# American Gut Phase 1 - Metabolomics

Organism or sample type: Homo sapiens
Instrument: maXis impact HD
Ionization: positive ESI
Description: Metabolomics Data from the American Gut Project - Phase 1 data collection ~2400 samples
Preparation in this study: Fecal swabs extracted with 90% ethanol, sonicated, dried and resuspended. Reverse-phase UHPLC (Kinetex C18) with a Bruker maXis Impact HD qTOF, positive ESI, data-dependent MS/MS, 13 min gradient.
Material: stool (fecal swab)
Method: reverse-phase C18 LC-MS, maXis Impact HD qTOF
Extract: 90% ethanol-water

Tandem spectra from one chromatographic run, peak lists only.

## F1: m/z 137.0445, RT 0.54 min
peakList = [(94.043,2),(102.987,2),(110.037,6),(111.030,4),(113.037,11),(115.034,3),(119.036,6),(120.019,2),(127.012,4),(137.046,100)]

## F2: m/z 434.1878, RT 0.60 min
peakList = [(125.107,9),(127.038,12),(127.087,23),(131.050,9),(137.047,9),(139.042,12),(139.130,16),(142.056,11),(169.092,18),(173.096,11),(186.114,11),(187.071,9),(189.089,25),(192.053,9),(201.129,18),(202.086,12),(204.098,10),(207.121,10),(212.088,20),(229.113,15),(247.157,10),(253.069,10),(255.985,9),(276.086,10),(284.086,9),(308.173,11),(323.160,19),(376.133,10),(387.206,10),(416.168,11),(418.181,10),(419.223,10),(420.193,10),(432.135,11),(432.249,9),(434.189,100)]

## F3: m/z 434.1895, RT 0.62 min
peakList = [(85.029,5),(112.082,4),(137.051,6),(151.086,7),(166.060,4),(169.099,10),(173.054,4),(174.051,4),(199.163,4),(201.067,7),(205.057,6),(215.138,4),(227.076,5),(230.128,5),(237.045,4),(249.105,5),(252.084,6),(253.121,5),(256.073,6),(257.197,6),(296.147,5),(296.962,5),(299.008,5),(319.123,5),(323.160,7),(351.989,5),(358.116,5),(368.225,5),(369.957,4),(389.136,6),(396.141,5),(404.030,4),(416.177,6),(417.153,7),(432.268,5),(434.189,100)]

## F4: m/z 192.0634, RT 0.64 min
peakList = [(86.098,8),(116.964,5),(130.049,6),(130.061,7),(141.100,8),(143.121,7),(146.059,7),(148.032,8),(155.094,11),(156.078,11),(157.042,10),(157.084,12),(158.074,10),(159.069,6),(163.028,7),(164.084,8),(168.028,20),(173.074,10),(175.086,13),(178.049,8),(181.040,13),(190.058,7),(192.064,100)]

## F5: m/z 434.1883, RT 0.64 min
peakList = [(93.068,1),(99.046,1),(127.085,4),(132.073,2),(146.161,2),(152.110,1),(162.061,1),(169.096,6),(171.076,2),(183.112,2),(186.082,2),(188.057,1),(200.085,2),(201.068,5),(202.075,2),(202.115,1),(217.085,3),(230.119,1),(235.068,2),(252.083,3),(263.117,1),(283.094,1),(303.127,1),(304.116,1),(323.160,3),(324.061,1),(374.155,1),(389.169,2),(392.174,2),(406.189,2),(407.199,2),(416.175,1),(417.146,1),(431.247,2),(432.196,2),(434.189,100)]

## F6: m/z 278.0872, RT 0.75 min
peakList = [(75.059,13),(85.030,9),(122.040,7),(123.087,10),(129.100,5),(130.086,8),(144.057,12),(145.059,12),(149.022,5),(150.060,12),(152.057,13),(157.071,8),(159.061,7),(176.075,5),(180.089,6),(181.097,7),(186.079,14),(187.092,13),(188.054,6),(189.053,8),(198.090,5),(202.046,8),(204.085,7),(205.069,7),(214.069,12),(215.125,9),(230.128,6),(232.082,28),(232.109,12),(233.089,10),(242.034,7),(244.165,7),(246.109,10),(255.021,7),(262.977,8),(278.089,100)]

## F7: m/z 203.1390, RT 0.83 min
peakList = [(83.061,7),(84.938,9),(86.095,32),(94.063,5),(116.068,8),(129.094,11),(130.083,9),(132.103,100),(133.106,15),(141.100,5),(144.101,13),(146.093,7),(147.078,8),(155.973,8),(157.131,19),(158.093,9),(158.998,7),(171.110,9),(176.072,6),(179.001,8),(181.040,11),(199.114,5),(201.130,6),(203.141,70)]

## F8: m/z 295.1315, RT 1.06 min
peakList = [(101.061,8),(110.076,13),(112.048,9),(120.080,100),(121.082,26),(124.099,8),(129.093,7),(129.957,14),(131.056,13),(134.045,8),(147.116,10),(148.054,11),(182.029,8),(188.069,8),(192.104,7),(195.052,17),(205.015,15),(206.124,8),(208.920,8),(216.980,9),(218.021,7),(224.119,9),(243.143,11),(244.131,8),(246.002,8),(247.051,12),(248.043,11),(249.035,8),(249.124,8),(255.115,13),(256.938,8),(262.145,7),(265.059,19),(276.082,7),(279.110,10),(295.132,34)]

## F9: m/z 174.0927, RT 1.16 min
peakList = [(101.062,5),(110.099,6),(127.073,8),(128.934,8),(134.946,10),(143.121,5),(144.080,8),(146.086,4),(150.015,10),(150.975,7),(151.948,6),(156.010,6),(163.028,8),(165.056,8),(174.092,100)]

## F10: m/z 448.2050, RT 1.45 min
peakList = [(84.046,7),(101.069,11),(130.080,7),(135.099,12),(155.119,11),(170.063,8),(172.117,12),(184.115,10),(194.874,7),(201.086,8),(209.079,7),(239.117,7),(242.137,7),(247.099,7),(248.108,12),(261.134,7),(266.099,9),(296.164,7),(314.208,9),(318.162,7),(329.072,7),(332.161,7),(333.102,10),(347.110,10),(349.225,7),(351.136,11),(368.077,7),(373.913,8),(374.147,8),(390.671,13),(396.246,9),(407.191,7),(420.212,10),(432.168,11),(445.228,7),(448.206,100)]

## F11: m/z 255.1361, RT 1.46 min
peakList = [(86.095,7),(110.071,6),(125.036,5),(128.060,5),(132.079,5),(147.091,6),(148.084,5),(148.111,31),(149.110,9),(158.094,10),(160.074,5),(160.101,11),(163.129,8),(167.092,6),(175.124,100),(176.110,8),(176.128,8),(179.088,6),(185.863,6),(188.055,6),(190.111,7),(192.068,7),(192.099,6),(209.106,5),(219.113,22),(232.135,7),(236.080,5),(237.121,24),(238.115,5),(239.148,7)]

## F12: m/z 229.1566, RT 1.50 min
peakList = [(84.036,6),(84.081,11),(86.098,23),(114.974,5),(116.069,6),(130.085,5),(134.015,10),(145.955,6),(149.045,4),(150.042,7),(151.039,5),(157.096,5),(157.132,4),(163.938,6),(172.930,5),(176.072,7),(181.939,4),(186.955,9),(188.107,6),(195.088,5),(209.982,6),(211.093,5),(211.155,7),(229.156,100)]

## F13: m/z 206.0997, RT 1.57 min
peakList = [(118.064,11),(144.080,12),(146.061,42),(159.093,10),(170.059,4),(188.070,100),(189.074,12)]

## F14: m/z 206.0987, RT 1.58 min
peakList = [(118.067,9),(132.079,7),(144.080,10),(146.060,49),(159.091,12),(188.070,100),(189.073,21)]

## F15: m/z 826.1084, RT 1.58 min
peakList = [(146.063,7),(188.066,8),(205.094,27),(206.103,5),(208.960,6),(219.982,5),(221.930,4),(243.939,5),(281.095,4),(314.167,5),(356.398,4),(372.096,5),(393.970,8),(415.975,5),(477.991,16),(540.016,8),(565.719,5),(602.869,4),(621.763,4),(622.029,100),(623.040,11),(655.580,4),(747.029,5)]

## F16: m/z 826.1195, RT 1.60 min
peakList = [(109.101,7),(146.057,7),(185.088,4),(188.068,42),(196.063,4),(204.974,4),(205.099,19),(225.076,4),(231.911,4),(272.096,5),(272.185,5),(289.943,5),(309.086,6),(331.958,5),(387.055,8),(387.135,4),(457.185,5),(469.021,4),(477.999,5),(496.008,4),(502.103,5),(520.624,6),(525.230,6),(533.123,4),(540.011,8),(593.640,7),(621.930,5),(622.026,100),(622.332,6),(623.030,21),(624.045,7),(629.148,5),(681.109,5),(776.872,7),(818.969,4)]

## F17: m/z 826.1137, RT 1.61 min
peakList = [(188.069,12),(189.072,5),(205.096,22),(247.931,6),(269.945,11),(393.978,4),(413.969,8),(417.210,5),(468.694,5),(475.994,5),(540.010,13),(558.023,5),(621.974,5),(622.027,100),(623.031,20)]

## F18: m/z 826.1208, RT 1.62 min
peakList = [(146.060,5),(188.072,21),(205.096,25),(206.098,8),(227.079,4),(477.991,4),(621.941,4),(622.027,100),(623.036,15)]

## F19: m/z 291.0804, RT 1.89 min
peakList = [(173.131,5),(179.002,4),(207.055,6),(221.066,9),(231.084,5),(276.125,4),(289.090,100),(291.081,69)]

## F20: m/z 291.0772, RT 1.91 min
peakList = [(133.017,8),(147.075,6),(151.025,11),(176.077,8),(177.047,10),(179.005,6),(188.074,6),(195.051,14),(200.071,6),(203.018,5),(204.007,6),(205.015,4),(205.067,5),(221.076,5),(222.014,6),(231.086,7),(245.165,5),(248.047,7),(249.042,8),(251.079,6),(251.144,4),(255.163,4),(265.093,8),(272.092,7),(289.089,100),(289.127,5),(291.079,56)]

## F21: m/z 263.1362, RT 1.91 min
peakList = [(261.131,100),(263.136,40)]

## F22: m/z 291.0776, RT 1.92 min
peakList = [(133.015,6),(195.054,9),(207.050,5),(221.071,5),(231.083,16),(249.044,5),(251.081,4),(256.144,4),(265.094,7),(289.041,5),(289.089,100),(291.081,57)]

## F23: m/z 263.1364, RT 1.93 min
peakList = [(86.095,4),(261.130,100),(263.136,38)]

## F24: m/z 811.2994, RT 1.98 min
peakList = [(127.040,5),(135.066,6),(146.079,17),(242.069,14),(259.100,4),(279.103,5),(369.129,8),(387.140,100),(388.139,18),(533.195,6)]

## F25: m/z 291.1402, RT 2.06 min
peakList = [(82.064,11),(87.103,7),(93.070,6),(96.045,6),(96.080,6),(114.057,7),(116.070,6),(127.048,7),(129.099,7),(136.078,6),(137.023,9),(142.041,6),(155.053,6),(157.060,6),(158.100,6),(160.102,5),(163.061,6),(167.071,5),(171.066,6),(174.102,6),(195.005,5),(198.086,5),(199.061,6),(202.084,6),(204.065,5),(214.092,7),(231.098,7),(232.164,8),(241.986,7),(246.102,11),(248.150,7),(249.118,5),(264.761,9),(264.915,7),(289.168,6),(291.142,100)]

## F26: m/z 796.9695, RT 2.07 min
peakList = [(96.044,10),(128.072,16),(138.055,63),(168.065,23),(170.081,91),(171.082,11),(176.062,6),(182.081,7),(186.076,12),(188.091,100),(189.094,16),(200.054,9),(204.083,17),(207.016,5),(218.065,17),(244.135,8),(317.060,5),(373.117,7),(379.138,8),(387.135,9),(390.180,5),(403.146,6),(421.146,13),(423.134,7),(504.188,6),(566.243,7),(587.225,9),(587.723,20),(608.235,25),(608.661,6),(609.241,19),(615.676,11),(669.646,5),(760.292,6),(794.285,8),(796.973,5)]

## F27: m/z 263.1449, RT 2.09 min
peakList = [(84.046,23),(85.051,22),(86.097,88),(87.094,26),(88.038,19),(110.068,26),(118.064,20),(120.069,26),(122.069,22),(123.039,32),(123.076,22),(126.088,42),(129.101,38),(148.074,21),(150.059,100),(151.062,30),(152.984,25),(162.096,23),(167.070,26),(168.093,21),(171.083,19),(175.118,26),(181.109,26),(186.079,25),(188.115,25),(189.102,23),(203.096,22),(206.125,19),(217.091,26),(234.073,23),(238.976,26),(239.157,25),(246.083,21),(248.110,28),(250.085,21),(261.127,60)]

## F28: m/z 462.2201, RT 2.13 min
peakList = [(86.096,9),(120.148,5),(129.065,6),(131.991,8),(132.067,6),(132.106,4),(134.045,4),(144.070,5),(147.080,5),(183.108,5),(187.141,4),(201.086,6),(215.085,12),(221.097,5),(231.099,5),(232.123,4),(258.137,4),(274.106,5),(303.187,6),(315.119,4),(325.159,4),(331.128,4),(350.189,4),(372.181,4),(384.091,6),(388.186,9),(389.173,5),(406.194,9),(414.239,5),(444.237,5),(445.211,8),(455.175,4),(459.135,5),(460.120,5),(460.261,13),(462.222,100)]

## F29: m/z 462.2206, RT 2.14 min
peakList = [(111.082,3),(125.058,4),(127.087,3),(144.080,3),(156.149,4),(159.075,7),(167.115,2),(179.075,3),(183.117,7),(197.124,3),(199.111,4),(201.090,5),(201.124,5),(214.124,3),(215.085,4),(217.152,3),(228.136,5),(234.133,3),(242.097,4),(245.081,2),(256.122,3),(266.091,3),(281.797,3),(283.171,4),(329.152,3),(344.134,3),(391.186,3),(401.694,3),(424.745,3),(442.222,4),(452.191,3),(459.126,3),(460.140,4),(460.224,3),(460.273,6),(462.220,100)]

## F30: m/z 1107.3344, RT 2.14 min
peakList = [(125.023,7),(126.056,9),(138.054,48),(139.058,4),(144.065,4),(168.068,29),(186.039,20),(186.074,18),(190.054,4),(204.051,23),(204.091,5),(214.071,25),(344.100,14),(345.104,5),(362.072,14),(410.137,4),(419.158,4),(529.129,5),(547.140,100),(548.142,27),(695.319,4),(916.878,4),(1107.320,4)]

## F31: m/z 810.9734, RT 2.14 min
peakList = [(84.042,4),(126.054,9),(128.069,23),(138.055,41),(139.057,14),(168.064,25),(170.080,52),(171.083,8),(182.048,10),(186.084,5),(188.092,100),(200.059,17),(204.083,19),(206.101,6),(218.063,17),(221.097,5),(236.074,5),(368.143,5),(379.656,5),(403.102,5),(403.134,6),(405.151,7),(406.155,9),(421.141,13),(502.237,4),(506.189,5),(608.227,43),(608.333,5),(609.232,14),(629.903,5),(663.273,5),(743.285,5),(745.408,5),(808.237,5),(809.234,6),(810.969,6)]

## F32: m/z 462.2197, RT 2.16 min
peakList = [(126.052,3),(148.058,2),(156.079,4),(160.041,2),(175.107,2),(183.117,3),(187.070,3),(187.105,3),(189.091,3),(195.057,2),(201.084,5),(213.091,3),(215.083,4),(219.141,3),(230.093,2),(233.114,2),(233.196,2),(236.040,2),(239.110,3),(239.145,2),(258.144,2),(283.175,2),(303.179,3),(320.145,2),(337.165,2),(344.078,2),(347.176,2),(381.118,3),(389.183,3),(406.195,2),(434.682,2),(446.210,2),(459.206,2),(460.123,6),(460.237,4),(462.222,100)]

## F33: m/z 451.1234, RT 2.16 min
peakList = [(86.100,4),(90.997,5),(96.089,3),(129.100,10),(133.099,7),(150.056,7),(157.081,3),(187.107,5),(188.122,4),(206.085,3),(218.069,4),(230.076,4),(239.047,3),(247.077,3),(258.109,4),(259.137,3),(260.109,4),(261.125,3),(268.094,3),(301.063,4),(316.126,4),(326.144,4),(331.176,13),(332.174,5),(343.083,4),(346.190,4),(349.064,4),(359.161,4),(390.154,4),(410.198,4),(433.199,6),(435.206,5),(448.209,6),(448.252,4),(449.161,13),(451.120,100)]

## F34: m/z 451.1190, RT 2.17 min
peakList = [(104.058,7),(142.937,6),(150.089,4),(164.938,6),(174.073,5),(181.049,5),(181.085,4),(202.076,5),(205.114,4),(212.102,5),(247.094,5),(267.170,5),(291.162,4),(301.035,4),(307.672,5),(310.125,4),(314.116,4),(318.143,4),(322.137,6),(326.664,4),(329.177,6),(331.170,11),(333.188,4),(340.151,5),(341.200,7),(343.128,5),(350.138,7),(371.163,4),(390.187,4),(431.187,5),(432.129,5),(442.756,5),(448.177,7),(449.164,6),(449.208,5),(451.119,100)]

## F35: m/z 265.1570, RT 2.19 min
peakList = [(84.073,4),(120.080,100),(121.083,16),(161.065,4),(177.129,4),(219.157,4),(265.157,33)]

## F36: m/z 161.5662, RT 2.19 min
peakList = [(81.011,6),(113.037,11),(118.997,12),(126.044,57),(131.025,5),(135.048,18),(139.053,100),(145.018,16),(148.056,38)]

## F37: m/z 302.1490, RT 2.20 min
peakList = [(89.060,28),(133.086,28),(161.064,5),(177.112,14),(283.175,100),(284.179,21)]

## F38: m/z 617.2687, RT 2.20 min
peakList = [(221.068,8),(233.071,7),(243.938,6),(245.936,6),(246.918,4),(247.933,5),(251.081,7),(335.101,100),(336.104,18),(391.976,4),(393.965,5),(413.978,4),(455.989,5),(477.994,5),(540.010,9),(558.015,5)]

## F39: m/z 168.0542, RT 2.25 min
peakList = [(84.957,8),(109.070,5),(113.036,5),(125.987,4),(126.046,22),(126.970,4),(143.993,3),(146.042,3),(148.055,2),(149.023,4),(150.088,4),(151.027,7),(163.029,3),(168.054,100)]

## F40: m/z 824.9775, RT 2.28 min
peakList = [(126.054,16),(128.073,24),(138.054,24),(139.061,5),(144.069,4),(146.082,18),(150.059,7),(168.064,30),(170.082,69),(171.086,7),(182.045,4),(188.092,100),(189.090,6),(200.052,5),(204.084,11),(210.076,9),(218.064,23),(236.069,4),(246.097,5),(387.137,6),(405.155,8),(421.143,10),(423.171,10),(433.179,4),(463.160,5),(608.231,22),(609.239,10),(650.243,12),(722.784,5),(811.310,7)]
